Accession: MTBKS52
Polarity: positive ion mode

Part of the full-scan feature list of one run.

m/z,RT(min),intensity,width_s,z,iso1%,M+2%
143.963,8.49,1.7e1,6,-,-,-
171.997,8.49,1.6e1,4,-,-,-
153.988,8.50,7.1e0,4,-,-,-
125.965,8.50,6.1e0,7,-,-,-
102.015,8.51,1.6e1,4,-,-,-
126.967,8.51,8.1e0,6,-,-,-
236.938,8.52,1.4e1,10,-,-,-
137.960,8.52,6.1e0,4,-,-,-
100.509,8.52,2.7e1,9,-,-,-
117.962,8.54,1.2e1,3,-,-,-
139.988,8.55,2.4e1,15,-,-,-
112.518,8.55,1.2e1,5,-,-,-
129.961,8.55,6.6e0,4,-,-,-
154.986,8.56,2.0e1,4,-,-,-
114.970,8.56,1.4e1,6,-,-,-
131.973,8.57,5.3e0,5,-,-,-
184.988,8.57,1.1e1,6,-,-,-
156.965,8.59,1.2e1,5,-,-,-
182.973,8.60,1.9e1,5,-,-,-
102.010,8.60,1.5e1,9,-,-,-
143.041,8.61,9.1e0,7,-,-,-
337.272,8.61,8.1e0,6,-,-,-
113.013,8.63,8.1e0,3,-,-,-
223.995,8.63,6.1e0,4,-,-,-
187.950,8.63,6.1e0,4,-,-,-
169.978,8.63,1.9e1,6,-,-,-
130.008,8.63,1.6e1,8,-,-,-
126.961,8.63,9.4e0,7,-,-,-
141.964,8.66,4.7e1,7,-,-,-
140.995,8.66,1.3e1,5,-,-,-
236.937,8.67,1.2e1,8,-,-,-
145.923,8.67,9.1e0,6,-,-,-
156.980,8.68,1.6e1,5,-,-,-
100.508,8.68,2.6e1,7,-,-,-
117.959,8.68,1.1e1,6,-,-,-
114.974,8.68,1.1e1,7,-,-,-
112.957,8.69,1.5e1,5,-,-,-
113.014,8.69,1.1e1,7,-,-,-
154.990,8.71,2.7e1,10,-,-,-
158.006,8.74,2.1e1,5,-,-,-
169.981,8.74,2.0e1,9,-,-,-
159.966,8.74,1.7e1,7,-,-,-
182.182,8.74,6.1e0,3,-,-,-
141.959,8.74,4.6e1,7,-,-,-
100.014,8.74,9.1e0,2,-,-,-
241.887,8.75,1.6e1,5,-,-,-
176.973,8.76,1.1e1,3,-,-,-
337.269,8.76,1.1e1,3,-,-,-
117.951,8.77,1.4e1,9,-,-,-
171.991,8.78,1.7e1,6,-,-,-
125.963,8.78,6.1e0,8,-,-,-
111.984,8.79,2.9e1,30,-,-,-
114.972,8.79,1.3e1,6,-,-,-
145.935,8.80,1.2e1,4,-,-,-
113.011,8.80,9.1e0,6,-,-,-
117.934,8.81,7.1e0,8,-,-,-
139.988,8.82,2.1e1,5,-,-,-
171.994,8.82,1.4e1,6,-,-,-
165.981,8.82,9.1e0,5,-,-,-
149.953,8.82,6.9e0,5,-,-,-
141.964,8.83,4.8e1,12,-,-,-
102.011,8.85,1.2e1,9,-,-,-
165.988,8.85,8.1e0,5,-,-,-
158.003,8.86,3.2e1,23,-,-,-
111.980,8.86,1.8e1,6,-,-,-
114.968,8.86,1.0e1,8,-,-,-
115.968,8.87,2.5e1,10,-,-,-
145.926,8.87,1.1e1,3,-,-,-
140.994,8.87,1.0e1,4,-,-,-
184.988,8.88,1.8e1,7,-,-,-
143.043,8.88,6.1e0,4,-,-,-
111.522,8.91,2.3e1,10,-,-,-
117.964,8.91,1.0e1,6,-,-,-
100.012,8.91,8.1e0,7,-,-,-
115.964,8.93,1.9e1,8,-,-,-
172.000,8.93,1.8e1,4,-,-,-
433.242,8.94,2.3e1,4,-,-,-
143.962,8.94,1.9e1,10,-,-,-
153.989,8.94,1.1e1,4,-,-,-
110.520,8.94,1.0e1,4,-,-,-
139.987,8.95,2.7e1,5,-,-,-
281.101,8.95,9.1e0,5,-,-,-
221.059,8.95,7.1e0,5,-,-,-
105.070,8.96,3.1e1,16,-,-,-
169.977,8.96,2.6e1,3,-,-,-
388.184,8.96,4.8e1,10,-,-,-
102.017,8.96,1.2e1,4,-,-,-
303.888,8.98,9.1e0,4,-,-,-
113.015,8.99,1.1e1,10,-,-,-
474.254,9.00,2.1e1,5,-,-,-
184.985,9.01,2.1e1,4,-,-,-
419.229,9.01,2.3e1,9,-,-,-
404.195,9.03,8.1e0,4,-,-,-
121.064,9.04,1.7e1,8,-,-,-
536.326,9.06,7.1e0,6,-,-,-
474.243,9.07,2.5e1,7,-,-,-
111.980,9.07,1.9e1,4,-,-,-
275.208,9.07,1.2e1,8,-,-,-
102.012,9.07,9.8e0,4,-,-,-
101.069,9.07,8.1e0,4,-,-,-
100.509,9.09,2.5e1,20,-,-,-
130.008,9.09,1.9e1,14,-,-,-
169.982,9.09,1.7e1,5,-,-,-
113.013,9.09,1.1e1,3,-,-,-
142.974,9.09,8.1e0,4,-,-,-
369.175,9.09,8.1e0,6,-,-,-
485.280,9.10,9.2e0,5,-,-,-
158.001,9.11,2.4e1,6,-,-,-
258.891,9.12,1.2e1,5,-,-,-
279.235,9.12,9.0e0,3,-,-,-
111.519,9.12,1.6e1,11,-,-,-
115.965,9.13,2.5e1,6,-,-,-
337.274,9.13,9.1e0,4,-,-,-
389.185,9.15,1.3e1,9,-,-,-
114.968,9.15,1.1e1,6,-,-,-
486.080,9.15,1.0e1,3,-,-,-
112.516,9.15,9.1e0,4,-,-,-
139.988,9.16,2.2e1,4,-,-,-
102.011,9.16,9.1e0,4,-,-,-
153.982,9.16,7.1e0,5,-,-,-
113.017,9.17,9.1e0,3,-,-,-
187.966,9.17,7.1e0,6,-,-,-
111.983,9.18,2.3e1,6,-,-,-
303.881,9.18,8.1e0,3,-,-,-
184.982,9.18,1.7e1,7,-,-,-
487.112,9.18,6.1e0,3,-,-,-
158.005,9.19,2.6e1,5,-,-,-
143.964,9.19,1.8e1,7,-,-,-
156.966,9.19,1.1e1,4,-,-,-
101.073,9.20,7.1e0,7,-,-,-
475.267,9.20,7.1e0,5,-,-,-
129.959,9.20,6.1e0,3,-,-,-
267.124,9.21,2.4e1,3,-,-,-
115.970,9.21,1.7e1,4,-,-,-
404.211,9.23,1.4e1,7,-,-,-
145.954,9.23,9.1e0,5,-,-,-
143.964,9.24,1.7e1,7,-,-,-
425.133,9.24,1.3e1,6,-,-,-
409.161,9.25,4.4e1,5,1,23,-
112.521,9.25,1.0e1,5,-,-,-
139.024,9.25,8.1e0,5,-,-,-
105.071,9.26,4.1e1,7,-,-,-
158.003,9.26,2.7e1,8,-,-,-
137.979,9.26,1.0e1,3,-,-,-
101.066,9.26,6.1e0,5,-,-,-
121.066,9.27,2.4e1,11,-,-,-
260.883,9.27,6.3e0,4,-,-,-
488.249,9.29,7.1e0,5,-,-,-
169.980,9.29,2.3e1,9,-,-,-
149.027,9.29,8.1e0,5,-,-,-
184.982,9.30,1.7e1,2,-,-,-
337.272,9.30,1.1e1,6,-,-,-
127.971,9.32,5.3e0,6,-,-,-
100.509,9.33,2.2e1,14,-,-,-
130.009,9.34,1.9e1,10,-,-,-
157.998,9.34,2.7e1,5,-,-,-
111.521,9.35,1.6e1,10,-,-,-
236.942,9.36,9.1e0,4,-,-,-
143.964,9.37,1.6e1,4,-,-,-
102.011,9.37,7.7e0,6,-,-,-
182.984,9.38,2.2e1,5,-,-,-
143.043,9.39,1.0e1,5,-,-,-
417.246,9.39,8.1e0,4,-,-,-
154.991,9.40,2.0e1,6,-,-,-
129.950,9.40,7.1e0,5,-,-,-
241.886,9.41,2.0e1,4,-,-,-
112.516,9.41,1.1e1,3,-,-,-
169.976,9.43,1.8e1,5,-,-,-
116.975,9.43,7.1e0,3,-,-,-
159.964,9.44,1.3e1,4,-,-,-
313.915,9.44,6.1e0,3,-,-,-
158.005,9.45,2.7e1,12,-,-,-
112.519,9.46,7.9e0,4,-,-,-
186.954,9.47,4.6e1,3,-,-,-
130.006,9.48,2.0e1,11,-,-,-
111.519,9.49,1.7e1,5,-,-,-
114.974,9.50,1.1e1,5,-,-,-
199.989,9.50,9.1e0,3,-,-,-
110.518,9.50,9.1e0,3,-,-,-
137.971,9.50,9.1e0,5,-,-,-
337.268,9.51,1.1e1,9,-,-,-
101.072,9.53,7.1e0,5,-,-,-
113.016,9.56,1.3e1,12,-,-,-
114.969,9.56,9.1e0,6,-,-,-
100.511,9.57,2.6e1,7,-,-,-
141.962,9.58,4.6e1,9,-,-,-
156.977,9.58,1.5e1,5,-,-,-
158.002,9.59,2.7e1,8,-,-,-
275.201,9.61,9.9e0,3,-,-,-
141.958,9.62,4.6e1,7,-,-,-
139.984,9.62,2.5e1,10,-,-,-
143.966,9.63,1.7e1,6,-,-,-
111.985,9.64,2.9e1,14,-,-,-
184.986,9.64,1.8e1,5,-,-,-
182.988,9.66,1.7e1,7,-,-,-
141.963,9.67,4.4e1,5,-,-,-
113.013,9.67,1.2e1,8,-,-,-
165.978,9.67,7.0e0,3,-,-,-
102.016,9.68,1.0e1,5,-,-,-
100.010,9.68,7.1e0,7,-,-,-
